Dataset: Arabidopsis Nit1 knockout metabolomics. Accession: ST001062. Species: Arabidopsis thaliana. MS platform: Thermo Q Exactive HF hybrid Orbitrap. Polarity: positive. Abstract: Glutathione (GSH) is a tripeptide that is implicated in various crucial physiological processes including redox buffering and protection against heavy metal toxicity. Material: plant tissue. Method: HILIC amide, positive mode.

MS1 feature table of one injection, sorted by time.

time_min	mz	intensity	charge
0.95	244.1910	3.0e6	1
0.95	235.1478	2.2e6	1
0.95	208.1699	1.2e6	-
0.95	209.1540	1.1e6	1
0.96	158.1541	7.3e6	1
0.96	247.2271	6.7e6	1
0.96	237.0695	4.5e6	1
0.96	264.2537	4.2e6	1
0.96	202.1440	1.6e6	1
0.97	223.0539	4.2e6	1
0.97	176.0708	3.0e6	1
0.97	192.1385	2.2e6	1
0.97	239.1281	1.7e6	1
0.97	172.1698	1.1e6	-
0.97	167.1069	1.1e6	1
0.97	185.1175	9.2e5	1
0.97	332.2799	1.7e6	-
0.97	163.0755	1.1e6	-
0.97	130.0653	8.7e5	-
0.98	217.1072	3.9e6	1
0.98	234.1339	1.8e6	-
0.98	179.0639	1.2e6	-
0.98	183.0778	1.1e6	-
0.98	177.1487	9.4e5	-
1.00	158.0272	4.7e6	-
1.00	88.0758	4.0e6	-
1.00	73.0648	1.5e6	-
1.00	225.1487	1.2e6	1
1.00	197.1174	1.0e6	1
1.00	337.1986	9.2e5	-
1.00	422.3746	9.0e5	1
1.00	201.0661	2.1e6	-
1.00	305.0958	1.3e6	-
1.00	228.0869	1.0e6	-
1.01	131.1068	7.5e6	1
1.01	258.1339	2.9e6	-
1.01	291.0801	2.2e6	-
1.01	225.9781	1.3e6	-
1.01	256.2274	1.2e6	-
1.01	116.0530	9.1e5	-
1.02	88.0758	4.1e6	-
1.02	149.0599	1.2e6	-
1.02	109.1013	1.1e6	-
1.02	117.0911	9.4e5	-
1.02	248.1140	9.3e5	-
1.02	136.0758	8.8e5	-
1.02	240.1806	8.8e5	-
1.03	180.1596	5.2e6	1
1.03	102.1279	3.6e6	-
1.03	266.1520	2.2e6	-
1.03	250.1781	1.7e6	-
1.03	432.2384	1.2e6	-
1.03	415.2118	1.2e6	1
1.03	184.1334	1.1e6	-
1.03	193.1588	9.0e5	-
1.04	467.1893	6.2e6	1
1.04	272.0542	3.3e6	-
1.04	279.1561	3.3e6	1
1.04	170.1000	2.1e6	-
1.04	256.0802	2.0e6	-
1.04	118.0654	1.9e6	-
1.04	211.1695	1.1e6	-
1.04	256.1544	2.8e6	1
1.04	273.1235	1.9e6	1
1.04	279.0937	1.0e6	-
1.05	214.1803	4.3e6	1
1.05	239.1280	4.0e6	1
1.05	89.0598	2.5e6	-
1.05	160.0758	2.3e6	1
1.05	453.1737	1.7e6	-
1.05	204.1421	1.3e6	-
1.05	146.0603	1.1e6	1
1.06	107.0704	3.6e6	-
1.06	183.1018	2.4e6	-
1.06	265.1405	1.6e6	-
1.06	297.0639	1.6e6	-
1.06	216.1420	1.4e6	-
1.06	191.1279	1.4e6	-
1.06	218.1390	1.4e6	-
1.06	156.0844	1.2e6	-
1.06	176.0708	1.1e6	-
1.06	281.0900	1.1e6	-
1.06	258.0387	9.8e5	-
1.06	122.0965	9.7e5	-
1.06	87.0806	9.4e5	-
1.06	348.1268	2.9e6	1
1.06	200.1648	2.7e6	-
1.06	331.1003	1.2e6	-
1.06	243.9955	1.1e6	-
1.07	142.1228	1.7e6	-
1.07	173.1650	1.3e6	-
1.07	235.1367	1.1e6	-
1.07	172.0970	1.1e6	-
1.08	240.0820	4.9e6	1
1.08	224.1080	3.5e6	1
1.08	247.1840	3.3e6	-
1.08	138.1278	2.9e6	-
1.08	327.2647	9.4e5	-
1.09	251.1855	6.5e6	1
1.10	128.0529	5.2e6	-
1.10	193.0504	1.9e6	-
1.10	133.0682	1.0e6	-
1.10	237.1091	9.5e5	-
1.10	205.0973	5.1e6	1
1.10	135.1016	4.5e6	1
1.10	111.0918	2.3e6	-
1.10	169.1336	1.3e6	-
1.11	71.9905	5.1e6	-
1.11	118.0685	2.9e6	-
1.11	215.9916	2.1e6	-
1.11	98.0601	2.1e6	-
1.11	182.0271	1.4e6	-
1.11	115.0367	1.3e6	-
1.11	195.0623	8.7e5	-
1.12	200.0176	2.2e6	-
1.12	226.0665	1.9e6	-
1.12	210.0926	1.8e6	-
1.12	124.1122	1.7e6	-
1.12	130.0652	1.7e6	-
1.12	117.1024	1.4e6	-
1.12	607.2918	1.2e6	-
1.12	109.1013	1.2e6	-
1.12	172.1333	6.2e6	1
1.12	164.0199	5.6e6	1
1.12	223.0935	3.1e6	-
1.12	105.0370	1.0e6	-
1.14	130.0500	2.8e6	-
1.14	130.1592	1.6e6	-
1.14	180.0689	6.1e6	1
1.14	230.2117	2.2e6	1
1.14	148.0792	1.2e6	-
1.15	124.0759	7.3e6	1
1.15	102.1279	3.7e6	-
1.15	103.0577	2.9e6	-
1.15	158.1178	1.2e6	-
1.16	117.0911	5.5e6	1
1.16	103.0755	3.0e6	-
1.16	184.1335	1.2e6	-
1.16	260.0591	1.2e6	1
1.17	138.1126	7.0e6	1
1.17	215.1256	5.1e6	1
1.17	231.0997	4.9e6	1
1.17	89.0598	2.4e6	-
1.17	175.1330	1.7e6	-
1.17	238.2016	1.3e6	-
1.17	216.1960	6.0e6	1
1.17	116.0708	2.7e6	1
1.17	130.1591	1.5e6	-
1.17	177.0946	1.1e6	-
1.17	61.0399	1.0e6	-
1.18	244.1911	3.2e6	1
1.18	97.0762	1.6e6	-
1.18	117.0370	1.1e6	-
1.18	165.1124	1.0e6	-
1.19	195.1242	3.5e6	1
1.19	205.1372	3.4e6	-
1.19	161.0788	3.2e6	1
1.19	198.0352	3.1e6	-
1.19	96.0809	3.0e6	-
1.19	115.0578	1.5e6	-
1.19	182.0612	1.5e6	-
1.19	130.0864	1.3e6	-
1.19	154.1229	1.3e6	-
1.19	177.1058	1.3e6	-
1.19	143.0527	9.3e5	-
1.20	88.0758	5.5e6	-
1.20	126.0915	3.7e6	-
1.20	146.9804	1.2e6	-
1.20	416.0658	4.5e6	-
1.20	179.0739	3.3e6	-
1.20	144.9824	2.5e6	-
1.20	118.0652	2.0e6	-
1.20	284.1495	1.2e6	-
1.21	158.0965	6.5e6	1
1.22	184.0195	8.2e6	1
1.22	191.1215	5.2e6	-
1.22	221.0923	7.3e6	1
1.22	145.5788	2.0e6	-
1.22	81.0336	1.6e6	-
1.22	65.0058	1.5e6	-
1.22	75.0264	1.4e6	-
1.22	117.0369	1.4e6	-
1.23	147.0604	4.7e6	-
1.23	82.0651	2.8e6	-
1.23	63.9982	2.5e6	-
1.23	149.0740	2.1e6	-
1.23	85.0108	1.7e6	-
1.23	92.0370	1.3e6	-
1.23	145.1179	1.2e6	-
1.24	245.1320	2.1e6	-
1.24	146.5494	1.1e6	-
1.24	447.3468	9.1e5	-
1.24	149.0743	3.8e6	-
1.25	130.0500	3.0e6	-
1.26	175.0868	4.4e6	1
1.26	130.0653	1.7e6	-
1.27	152.1283	6.4e6	1
1.27	135.1016	6.0e6	1
1.27	160.0758	3.8e6	-
1.27	157.0837	3.8e6	1
